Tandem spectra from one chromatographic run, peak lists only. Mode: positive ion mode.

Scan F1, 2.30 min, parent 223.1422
53.9885 [43]
84.9598 [108]
132.9044 [133]
143.1583 [49]
151.0724 [52]
176.9809 [83]
199.9978 [124]
223.1420 [1000]

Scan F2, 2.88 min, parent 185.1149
84.9598 [446]
102.9703 [165]
120.9808 [110]
130.8347 [38]
134.0130 [36]
162.0073 [146]
185.1149 [1000]

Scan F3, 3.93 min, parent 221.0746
84.9598 [176]
90.9768 [125]
156.9696 [156]
162.0200 [28]
177.0480 [44]
184.0283 [30]
221.0745 [1000]

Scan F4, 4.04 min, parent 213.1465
84.9598 [53]
88.0758 [199]
90.9035 [56]
95.0489 [42]
129.0475 [53]
131.9298 [73]
133.0917 [48]
141.0003 [108]
145.0434 [52]
149.9410 [469]
158.0278 [66]
165.0928 [57]
167.9519 [48]
172.9542 [61]
195.1316 [80]
213.1450 [1000]

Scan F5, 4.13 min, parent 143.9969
56.9653 [47]
62.9295 [75]
70.0129 [29]
79.0181 [234]
84.9599 [449]
88.0233 [257]
97.0076 [89]
97.0286 [28]
102.9703 [138]
103.9557 [56]
104.0087 [21]
120.0236 [114]
120.9811 [95]
121.9662 [617]
122.0193 [1000]
134.0126 [28]

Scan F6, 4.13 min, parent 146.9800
64.9277 [162]
97.0082 [31]
105.9538 [81]
122.0192 [77]
123.0229 [47]
123.9645 [1000]
124.0151 [562]
142.0255 [91]
146.9811 [47]

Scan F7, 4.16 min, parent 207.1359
60.0109 [25]
66.0919 [30]
72.9758 [28]
84.9599 [1000]
102.9703 [302]
115.9641 [119]
116.0529 [32]
120.9809 [67]
125.9867 [55]
143.9969 [352]
148.0878 [33]
149.0598 [59]
184.9706 [34]
207.1365 [176]

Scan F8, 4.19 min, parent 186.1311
61.0108 [168]
62.9902 [43]
75.0265 [89]
77.0056 [44]
79.0212 [656]
81.0002 [87]
83.0857 [42]
84.9599 [205]
87.9957 [42]
88.0216 [84]
93.0368 [638]
95.0161 [374]
100.0970 [45]
102.9704 [77]
107.0528 [59]
145.1047 [249]
150.0860 [49]
163.1151 [1000]
181.1261 [74]

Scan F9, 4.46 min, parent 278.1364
57.9110 [24]
59.0305 [23]
73.9538 [32]
80.9481 [188]
195.1505 [367]
278.1368 [1000]

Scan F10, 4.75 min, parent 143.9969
56.9654 [83]
62.9295 [125]
70.0130 [39]
79.0181 [472]
84.9599 [511]
88.0233 [514]
97.0078 [86]
97.0285 [46]
102.9703 [153]
103.9558 [67]
104.0088 [27]
116.0020 [22]
120.0237 [92]
120.9811 [115]
121.9663 [985]
122.0194 [1000]
134.0126 [34]

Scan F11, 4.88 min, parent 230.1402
84.9600 [230]
102.9706 [57]
124.0872 [56]
148.0861 [46]
177.2282 [48]
192.9107 [168]
200.0521 [48]
206.9293 [57]
210.9219 [174]
224.9381 [50]
230.1404 [1000]

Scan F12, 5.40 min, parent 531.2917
98.0965 [47]
117.0695 [39]
131.0857 [373]
132.0935 [109]
144.0801 [188]
207.2078 [28]
214.1591 [1000]
215.1632 [45]
292.2272 [33]
388.3145 [28]
414.2655 [34]

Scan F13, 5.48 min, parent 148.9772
90.9034 [408]
107.0855 [347]
121.0282 [1000]
123.9649 [422]
124.9683 [255]
132.0808 [269]
148.9773 [907]

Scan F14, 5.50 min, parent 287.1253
72.9731 [40]
84.9598 [172]
87.0273 [40]
120.0085 [38]
145.1015 [58]
222.8997 [89]
234.8917 [46]
240.9099 [427]
284.8414 [56]
287.1252 [1000]

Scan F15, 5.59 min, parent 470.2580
55.0503 [33]
80.9481 [277]
99.0269 [45]
101.0117 [43]
239.0058 [46]
257.2995 [44]
411.2206 [175]
429.2335 [438]
430.2321 [86]
447.2416 [1000]
465.2515 [100]

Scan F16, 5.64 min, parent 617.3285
68.9734 [51]
157.1017 [271]
158.1096 [117]
240.1748 [1000]
392.6596 [62]

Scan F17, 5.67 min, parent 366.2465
88.0758 [657]
111.9441 [40]
135.0805 [1000]
151.9823 [44]
366.2472 [224]

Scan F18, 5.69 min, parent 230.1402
54.0643 [23]
84.9600 [204]
86.8805 [30]
120.9814 [36]
124.0872 [65]
148.0864 [44]
192.9114 [139]
194.1861 [35]
210.9222 [148]
230.1402 [1000]

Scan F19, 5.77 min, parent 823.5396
395.2248 [70]
413.2368 [392]
414.2392 [46]
431.2472 [566]
432.2504 [62]
449.2578 [1000]
450.2614 [94]
467.2681 [189]
468.2716 [23]
823.5363 [38]

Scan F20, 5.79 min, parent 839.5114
407.1654 [23]
409.1826 [157]
410.1980 [51]
411.1986 [1000]
412.2018 [105]
425.1776 [29]
427.1935 [156]
428.2090 [65]
429.2092 [948]
430.2122 [114]
441.1714 [36]
447.2195 [92]
465.2316 [28]
839.5155 [21]

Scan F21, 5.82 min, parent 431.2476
73.9754 [19]
217.1779 [22]
324.7294 [25]
336.0995 [25]
345.9699 [24]
362.2289 [23]
395.2232 [156]
409.1001 [22]
413.2366 [866]
414.2413 [49]
431.2473 [1000]

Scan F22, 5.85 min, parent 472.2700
54.0800 [56]
58.0891 [50]
72.0806 [55]
80.9482 [407]
120.9223 [67]
405.4008 [69]
413.2390 [559]
431.2473 [729]
437.2640 [90]
449.2578 [1000]
450.2602 [126]
467.2690 [136]

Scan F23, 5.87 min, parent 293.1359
55.9277 [45]
78.9348 [43]
78.9926 [41]
82.9786 [47]
84.9597 [46]
100.8786 [49]
248.8797 [43]
257.9856 [42]
293.1363 [1000]

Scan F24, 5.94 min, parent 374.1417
55.9348 [41]
68.9222 [52]
255.2329 [137]
335.0952 [335]
351.1260 [1000]

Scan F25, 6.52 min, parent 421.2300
87.0073 [37]
124.0155 [43]
146.9819 [419]
175.1087 [55]
221.0553 [67]
321.1421 [332]
421.2324 [1000]

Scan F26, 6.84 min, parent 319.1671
69.9390 [43]
70.9608 [34]
212.1199 [52]
253.1088 [50]
272.8549 [111]
297.2055 [58]
319.1669 [1000]

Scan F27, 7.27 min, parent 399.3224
55.0549 [382]
57.0703 [789]
101.0961 [408]
199.0735 [1000]

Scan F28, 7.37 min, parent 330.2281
153.0036 [95]
155.0197 [199]
171.0142 [1000]
172.0138 [66]
221.1028 [25]
223.1189 [78]
239.1133 [307]
307.2115 [124]

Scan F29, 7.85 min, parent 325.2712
57.0705 [86]
80.9479 [103]
178.1622 [61]
181.1198 [1000]
204.0116 [54]
209.1159 [61]
325.2703 [542]

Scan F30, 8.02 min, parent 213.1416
88.0760 [71]
90.9034 [87]
129.0478 [55]
130.9584 [27]
131.9300 [238]
141.0007 [53]
145.0429 [61]
148.9440 [135]
148.9688 [123]
149.9406 [1000]
167.9514 [98]
172.9567 [78]
195.1318 [27]
213.1423 [245]

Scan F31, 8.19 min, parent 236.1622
57.0703 [51]
90.9769 [221]
195.0879 [354]
198.8375 [57]
213.0120 [114]
236.1620 [1000]

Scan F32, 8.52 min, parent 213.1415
83.0857 [33]
88.0759 [110]
90.9035 [92]
129.0477 [106]
131.0272 [20]
131.9299 [243]
139.0755 [20]
141.0007 [37]
145.0429 [138]
148.9437 [125]
148.9692 [26]
149.9404 [1000]
167.9509 [74]
172.9567 [39]
195.1313 [71]
197.1102 [25]
213.1421 [459]

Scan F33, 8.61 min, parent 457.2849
50.0486 [46]
135.9472 [65]
200.2406 [63]
345.1613 [335]
401.2247 [1000]
402.2283 [66]
452.5197 [71]
457.2809 [918]

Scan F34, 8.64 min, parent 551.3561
60.9139 [58]
80.9478 [69]
141.9171 [61]
181.2014 [64]
185.0808 [643]
424.1282 [84]
537.0292 [66]
551.3522 [1000]

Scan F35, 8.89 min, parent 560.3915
93.9270 [31]
174.9624 [34]
181.1230 [189]
212.8137 [40]
236.1291 [73]
276.1240 [33]
292.2757 [31]
336.1422 [49]
355.9687 [36]
393.1708 [33]
394.3768 [36]
426.8547 [38]
448.2668 [251]
560.3921 [1000]

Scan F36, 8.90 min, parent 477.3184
97.0284 [52]
128.9623 [53]
153.0549 [128]
206.7697 [63]
295.1452 [58]
365.1935 [78]
377.4438 [62]
417.0539 [65]
477.3177 [1000]

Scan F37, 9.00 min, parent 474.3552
160.1949 [12]
250.1048 [18]
361.1927 [19]
362.2316 [123]
474.3557 [1000]

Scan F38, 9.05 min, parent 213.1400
69.0699 [27]
83.0857 [37]
88.0760 [76]
90.9032 [121]
97.1012 [33]
121.9567 [37]
129.0478 [118]
131.0269 [28]
131.9301 [309]
145.0428 [160]
148.9433 [20]
149.9406 [1000]
167.9513 [111]
170.1909 [40]
172.9574 [33]
195.1312 [121]
197.1113 [33]
213.1420 [609]

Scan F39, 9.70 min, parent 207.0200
115.9642 [1000]
116.9728 [54]
133.9747 [491]
156.9907 [54]
165.9915 [67]
184.0017 [196]

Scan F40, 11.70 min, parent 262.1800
58.0656 [244]
262.1797 [1000]

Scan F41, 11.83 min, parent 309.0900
90.9767 [167]
121.9662 [25]
204.0196 [43]
210.0078 [26]
227.0349 [141]
228.0191 [103]
229.0145 [128]
268.0616 [1000]
269.0644 [24]
309.0879 [117]

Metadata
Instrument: Q Exactive
Method: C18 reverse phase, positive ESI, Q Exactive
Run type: standard
Dataset: ONR Primary Bile acids
Tags: GNPS, Metabolomics, Bile acids
Repository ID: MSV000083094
